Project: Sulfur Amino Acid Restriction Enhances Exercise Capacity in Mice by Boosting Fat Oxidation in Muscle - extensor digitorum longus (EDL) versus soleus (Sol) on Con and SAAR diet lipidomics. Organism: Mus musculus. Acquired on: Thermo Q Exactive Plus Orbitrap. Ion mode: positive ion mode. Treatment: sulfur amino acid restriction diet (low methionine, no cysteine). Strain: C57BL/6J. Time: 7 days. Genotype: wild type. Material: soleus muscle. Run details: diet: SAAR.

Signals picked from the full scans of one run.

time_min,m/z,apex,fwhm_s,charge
19.15,801.694,1.1e6,11,1
19.15,761.695,4.7e5,33,-
19.15,867.927,3.9e5,7,1
19.15,770.761,3.3e5,40,-
19.18,823.677,2.0e6,11,1
19.18,669.509,1.7e6,17,1
19.18,819.475,1.2e6,8,1
19.18,923.770,1.2e6,14,-
19.18,817.980,1.1e6,10,1
19.18,861.772,1.0e6,11,-
19.18,932.787,7.4e5,10,1
19.18,928.795,4.6e5,7,-
19.18,885.754,3.8e5,6,-
19.18,703.653,3.5e5,223,-
19.18,793.553,3.2e5,10,-
19.18,604.496,3.2e5,25,-
19.20,865.551,1.7e6,11,1
19.20,788.751,5.6e5,46,-
19.20,601.518,5.2e5,13,1
19.20,784.677,5.1e5,18,-
19.20,946.805,5.0e5,11,1
19.20,805.748,3.8e5,39,-
19.20,507.549,3.7e5,4,-
19.20,816.754,3.6e5,15,-
19.22,976.832,1.4e6,10,1
19.22,899.709,8.3e5,10,-
19.22,597.486,7.8e5,17,-
19.22,760.691,5.7e5,82,-
19.22,644.560,5.2e5,7,-
19.22,874.746,4.0e5,6,-
19.25,574.490,2.2e6,18,1
19.25,922.785,8.9e5,7,-
19.25,949.784,7.1e5,11,-
19.25,762.805,5.1e5,18,-
19.25,959.776,5.1e5,6,-
19.27,909.763,2.3e6,11,1
19.27,843.950,1.2e6,8,1
19.27,545.455,6.4e5,11,1
19.27,972.822,5.9e5,14,1
19.27,988.832,5.8e5,15,-
